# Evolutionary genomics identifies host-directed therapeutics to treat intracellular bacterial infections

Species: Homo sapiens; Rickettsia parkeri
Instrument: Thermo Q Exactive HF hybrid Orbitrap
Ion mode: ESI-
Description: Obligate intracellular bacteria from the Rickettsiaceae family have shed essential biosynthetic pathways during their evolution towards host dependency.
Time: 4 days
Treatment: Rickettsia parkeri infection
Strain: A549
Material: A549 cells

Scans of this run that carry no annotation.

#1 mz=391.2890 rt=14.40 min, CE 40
(59.0126,999)
(96.0634,52)
(226.0690,49)
(301.8095,60)

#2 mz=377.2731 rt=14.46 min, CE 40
(133.0024,592)
(136.8440,639)
(214.2342,573)
(301.7859,999)
(302.8344,724)

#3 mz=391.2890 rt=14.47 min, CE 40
(56.0379,61)
(59.0125,999)
(106.1086,67)
(257.8886,63)
(267.9481,77)
(276.9417,72)
(301.7742,111)
(301.8064,106)
(321.2272,79)

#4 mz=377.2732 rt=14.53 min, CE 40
(56.6116,534)
(63.7584,584)
(66.4696,633)
(67.6522,726)
(121.3098,770)
(190.9371,617)
(301.8050,999)
(373.7714,698)

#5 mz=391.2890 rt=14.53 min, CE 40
(53.0417,53)
(59.0125,999)
(80.1052,58)
(114.8529,58)
(142.1399,55)
(258.3256,55)
(301.7959,107)
(333.6989,59)

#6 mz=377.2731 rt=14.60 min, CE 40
(70.9804,553)
(79.8701,588)
(120.0601,610)
(173.1054,655)
(193.0353,600)
(216.0827,588)
(301.8008,999)
(310.8128,632)
(316.7164,649)

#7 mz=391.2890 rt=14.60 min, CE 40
(59.0125,999)
(85.8644,61)
(301.7777,86)
(324.2971,66)
(382.4452,62)

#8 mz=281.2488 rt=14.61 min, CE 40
(226.2654,8)
(281.2487,999)

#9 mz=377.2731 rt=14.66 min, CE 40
(50.6611,762)
(56.0659,795)
(72.3366,827)
(72.3410,834)
(74.4990,819)
(107.8821,878)
(133.8020,741)
(134.7521,855)
(150.3786,896)
(301.7787,999)

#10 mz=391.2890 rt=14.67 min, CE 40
(59.0125,999)
(127.9353,51)
(213.1536,59)
(301.7767,68)
(301.8144,55)
(301.8754,59)

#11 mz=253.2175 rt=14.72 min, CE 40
(80.9987,19)
(253.2172,999)

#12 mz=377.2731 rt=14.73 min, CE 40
(51.3239,471)
(54.6544,533)
(76.6020,508)
(87.4001,518)
(90.5226,587)
(90.7310,609)
(160.1352,499)
(174.5895,499)
(184.6999,559)
(301.7832,999)

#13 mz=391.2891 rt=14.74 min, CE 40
(59.0126,999)
(94.8868,62)
(157.8223,62)
(246.8875,63)
(301.7781,89)
(301.8125,64)

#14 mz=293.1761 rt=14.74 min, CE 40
(96.9590,247)
(136.0887,372)
(192.1153,310)
(193.1588,768)
(220.1468,532)
(221.1541,999)
(236.1050,675)
(249.1862,173)
(274.8829,266)
(293.1773,627)

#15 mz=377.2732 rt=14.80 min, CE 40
(60.9665,448)
(171.3443,523)
(225.7012,484)
(301.7853,999)
(311.6050,642)

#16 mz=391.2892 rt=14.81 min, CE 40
(53.0745,55)
(59.0125,999)
(125.9884,60)
(290.1001,55)
(301.7922,117)

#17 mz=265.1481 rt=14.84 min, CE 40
(69.2606,79)
(95.8444,99)
(96.9589,999)
(235.9664,98)
(265.1477,950)

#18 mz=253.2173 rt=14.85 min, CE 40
(85.8761,19)
(253.2171,999)

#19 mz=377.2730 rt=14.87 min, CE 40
(50.9278,615)
(271.0704,553)
(280.9607,680)
(301.7664,668)
(301.8007,999)
(353.0892,633)

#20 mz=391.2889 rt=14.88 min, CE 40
(59.0125,999)
(85.9625,47)
(184.9171,54)
(216.8296,51)
(301.7977,71)
(323.0345,61)

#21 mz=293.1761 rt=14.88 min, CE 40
(96.9594,208)
(136.0887,432)
(192.1149,262)
(193.1583,683)
(220.1475,647)
(221.1542,999)
(236.1051,830)
(249.1865,427)
(274.8809,134)
(293.1773,722)

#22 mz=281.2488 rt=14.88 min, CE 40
(70.3106,11)
(281.2484,999)

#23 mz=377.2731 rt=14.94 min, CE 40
(194.0298,483)
(228.2903,573)
(301.7953,999)
(314.3462,505)
(375.2186,519)

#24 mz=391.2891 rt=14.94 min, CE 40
(59.0126,999)
(301.8099,101)
(305.1210,44)
(335.7177,61)

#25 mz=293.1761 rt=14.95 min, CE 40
(96.9593,147)
(136.0886,234)
(192.1156,278)
(193.1591,821)
(220.1473,402)
(221.1541,999)
(236.1041,584)
(249.1855,165)
(274.8812,137)
(293.1755,487)

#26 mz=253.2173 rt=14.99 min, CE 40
(182.1724,20)
(253.2173,999)

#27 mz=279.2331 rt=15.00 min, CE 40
(81.4124,50)
(103.6006,57)
(104.6875,52)
(218.1707,58)
(279.2332,999)
